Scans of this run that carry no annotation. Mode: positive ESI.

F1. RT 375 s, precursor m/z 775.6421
184.0730 299
717.5886 999
775.6393 120

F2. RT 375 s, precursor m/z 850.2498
184.0726 208
355.0685 125
371.1004 91
429.0892 61
445.1191 56
717.5862 999
775.6411 80
815.2109 53
850.2488 316

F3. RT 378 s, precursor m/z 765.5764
579.5330 191
580.5366 999

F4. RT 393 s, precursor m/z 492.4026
102.1280 999
149.0226 63
251.0462 71
270.2404 43
279.0923 76
307.1098 84
363.1698 225
419.2297 119
475.2954 309
492.4020 855

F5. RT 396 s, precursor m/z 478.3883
88.1129 999
413.2647 239
478.3877 478

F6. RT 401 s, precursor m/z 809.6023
579.5317 999
593.5475 51
722.4747 235
764.5363 48
792.5701 202
809.5907 219

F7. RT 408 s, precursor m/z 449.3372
59.0620 650
149.0227 999
167.0325 72
279.1572 40
391.2826 160
449.3361 430

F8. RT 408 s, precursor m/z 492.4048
102.1274 999
251.0454 56
307.1081 89
363.1696 182
419.2334 99
475.2977 320
478.3885 640
492.4036 420

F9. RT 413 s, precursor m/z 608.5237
579.5320 999
608.5222 489

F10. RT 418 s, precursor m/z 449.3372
59.0622 831
301.1402 62
413.2644 999
449.3374 708

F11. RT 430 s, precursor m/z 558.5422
252.2689 10
264.2669 50
265.2709 122
266.2753 57
282.2783 12
283.2821 16
284.2926 12
506.5204 11
510.5235 31
518.5191 32
536.5294 251
540.5316 30
541.3937 18
558.5393 999

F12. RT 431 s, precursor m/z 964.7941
264.2671 153
413.2657 194
534.5219 288
552.5322 68
574.5154 999
964.7900 539

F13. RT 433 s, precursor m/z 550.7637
264.2686 999
516.5131 737
534.5219 129

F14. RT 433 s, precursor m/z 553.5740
252.2684 57
253.2717 58
264.2690 606
265.2725 639
282.2797 86
283.2831 93
505.5174 50
517.5171 168
535.5269 999

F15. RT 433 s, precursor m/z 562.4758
252.2677 109
253.2708 99
264.2686 915
265.2724 999
282.2793 121
283.2815 143
517.4615 365
517.5156 104
527.4463 118
535.5270 366
562.4816 75

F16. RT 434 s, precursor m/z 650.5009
264.2688 16
265.2750 14
334.2448 8
352.2526 187
370.2614 95
394.2620 26
517.4593 199
527.4478 46
527.4749 11
535.5164 11
535.5378 9
542.4587 20
562.4008 12
562.4841 19
562.5157 9
570.4622 10
572.4700 17
590.4907 21
650.5012 999

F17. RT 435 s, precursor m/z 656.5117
264.2676 195
327.0546 63
534.5200 277
535.5254 112
536.5312 99
552.5347 83
553.5422 44
574.5167 999
591.3780 48
653.4802 88
653.6505 256
656.5159 291

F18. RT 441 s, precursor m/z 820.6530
184.0730 113
762.5986 999
784.5793 110
820.6494 178

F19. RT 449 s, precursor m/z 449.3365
59.0622 491
301.1389 68
413.2642 999
449.3372 222

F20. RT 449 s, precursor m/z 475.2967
363.1687 87
413.2670 999
449.3369 416

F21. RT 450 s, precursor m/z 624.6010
59.0645 89
537.3934 999
543.4115 77
560.4692 366
624.5982 211

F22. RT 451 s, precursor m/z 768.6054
184.0729 573
762.5963 999
768.6039 106

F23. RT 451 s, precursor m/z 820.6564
184.0723 99
741.4753 96
762.5980 999
768.6024 88
800.5527 352
820.6558 175

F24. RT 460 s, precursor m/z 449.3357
59.0621 999
149.0242 265
167.0323 51
279.1547 98
391.2836 490
436.3388 297
449.3314 439

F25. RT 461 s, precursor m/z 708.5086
439.2029 76
495.2650 342
551.3272 395
607.3898 486
663.4527 899
708.5104 999

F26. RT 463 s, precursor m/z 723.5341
495.2624 96
551.3257 149
607.3871 215
663.4510 999
685.4328 979

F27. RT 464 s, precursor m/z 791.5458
129.1019 149
184.0731 55
579.5317 203
764.5797 999
791.5482 232

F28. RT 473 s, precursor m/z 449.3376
59.0622 999
301.1405 54
413.2645 829
449.3371 888

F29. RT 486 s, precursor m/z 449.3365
59.0620 913
149.0225 999
167.0331 56
391.2837 168
449.3362 637

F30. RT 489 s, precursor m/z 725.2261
59.0626 137
361.0220 65
362.0272 44
363.0223 56
431.0842 76
432.0857 40
433.0833 84
688.1958 999
725.2255 706

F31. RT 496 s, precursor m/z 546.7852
71.0890 71
167.0703 185
203.1064 106
209.1138 69
235.1626 81
247.1984 100
261.1446 240
261.1566 214
275.1555 88
276.1692 396
276.1818 176
305.1352 176
358.9745 80
385.2499 125
398.8899 127
413.2863 129
419.3487 531
427.3004 372
439.0335 67
460.8656 68
473.3979 230
475.4125 346
475.4376 69
487.2302 175
487.4529 152
528.9850 73
529.3772 195
529.4641 999

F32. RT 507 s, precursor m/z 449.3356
59.0621 999
149.0235 199
167.0358 42
279.1574 95
391.2842 291
413.2668 667
436.3428 314
449.3391 705

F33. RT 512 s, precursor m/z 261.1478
56.9644 128
98.9757 999
99.9780 237
116.9857 378
117.9904 319
134.9923 111
140.0046 120
141.0033 261
158.0114 348
158.0255 156
158.9968 114
159.0149 100
159.9979 228
177.0075 375
177.0428 436
177.0678 90
178.0094 211
178.0485 346
195.0136 362
195.0506 189
196.0211 253
196.0577 261
200.0600 112
201.0619 256
218.0683 150
220.0977 117
237.0706 174
238.0665 139

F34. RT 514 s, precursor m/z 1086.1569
184.0719 41
239.0938 23
668.9565 28
742.9705 34
762.2119 17
762.5961 345
788.8853 21
802.9391 38
876.9577 92
891.0144 47
965.0266 268
983.0411 29
1053.0964 404
1069.1279 313
1071.1086 41
1086.1547 999

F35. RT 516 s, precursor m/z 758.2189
147.0648 7
149.0440 12
221.0834 20
225.0417 14
239.0943 22
281.0508 71
285.0092 7
295.1026 9
299.0615 138
341.0175 31
344.9758 11
355.0694 63
359.0281 64
415.0362 64
429.0883 107
503.1069 158
741.1932 7
755.7930 10
758.2189 999

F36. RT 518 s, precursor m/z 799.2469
59.0625 116
391.2816 10
392.2861 11
763.2107 162
763.5993 29
799.2440 999

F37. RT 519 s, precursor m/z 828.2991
88.1122 134
799.2435 999
828.2946 433

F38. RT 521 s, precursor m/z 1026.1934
239.0943 37
299.0593 13
594.9370 17
608.9858 21
668.9581 14
683.0111 30
728.9214 28
742.9759 59
816.9926 74
830.2937 28
830.6649 24
831.0373 35
905.0610 213
923.0698 19
993.1338 282
1009.1593 122
1026.1858 999

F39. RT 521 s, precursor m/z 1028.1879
239.0939 40
608.9908 23
684.9952 35
728.9135 21
730.9171 24
742.9767 27
744.9713 39
816.9896 70
818.9873 88
831.0381 19
833.0384 50
905.0562 148
906.0505 26
907.0551 180
923.0728 23
993.1048 25
993.1346 94
994.1529 18
995.1273 271
1009.1521 24
1009.1817 31
1011.1169 21
1011.1611 93
1026.1842 455
1028.1890 999

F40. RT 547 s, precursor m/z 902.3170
88.1122 202
860.2645 45
877.2617 999
877.5698 52
877.7023 49
902.3126 568

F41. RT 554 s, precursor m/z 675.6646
360.3516 514
640.6266 999
675.6636 204

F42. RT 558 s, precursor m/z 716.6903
59.0624 361
703.6956 478
716.6899 999

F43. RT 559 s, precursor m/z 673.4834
638.6155 198
641.6278 296
664.6461 999

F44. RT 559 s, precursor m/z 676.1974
360.3521 345
361.3560 210
640.6264 670
641.6299 999
643.2823 45
659.6429 41

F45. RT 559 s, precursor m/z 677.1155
360.3525 122
361.3562 156
640.6262 44
641.6299 999
642.6351 651

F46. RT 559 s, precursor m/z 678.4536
360.3522 64
361.3553 109
362.3589 72
641.6318 283
642.6349 339
643.6384 999

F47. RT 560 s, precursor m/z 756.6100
337.2394 31
355.2514 156
373.2619 56
397.2938 14
415.3033 16
696.5858 320
714.5930 14
745.7235 88
756.6071 999

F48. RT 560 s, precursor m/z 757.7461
100.1125 284
337.2390 68
338.2483 47
355.2527 581
356.2548 173
369.2720 39
373.2639 274
374.2666 88
397.2923 49
415.3038 75
416.3094 89
696.5839 932
697.5889 880
715.5909 41
757.7432 999

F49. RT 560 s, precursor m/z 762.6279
184.0728 137
680.6199 999
697.5878 82
702.5986 54
757.6099 208
757.7451 46

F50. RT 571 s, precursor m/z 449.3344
59.0619 999
59.0821 44
149.0228 238
167.0331 62
279.1590 50
368.3400 46
390.0329 47
391.2824 417
413.2655 952
436.2471 50
436.3426 594
449.3403 545

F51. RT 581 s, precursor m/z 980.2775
221.0836 20
225.0421 7
239.0942 17
281.0505 35
291.2309 9
295.1024 14
299.0610 51
341.0170 16
355.0694 88
359.0276 22
369.1213 10
415.0357 21
429.0879 141
503.1062 119
655.4912 15
963.2482 23
963.7253 150
977.1295 9
980.2725 999

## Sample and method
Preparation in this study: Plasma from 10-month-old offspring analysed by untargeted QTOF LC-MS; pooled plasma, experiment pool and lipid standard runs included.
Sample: material: lipid standards; run type: standard
Title: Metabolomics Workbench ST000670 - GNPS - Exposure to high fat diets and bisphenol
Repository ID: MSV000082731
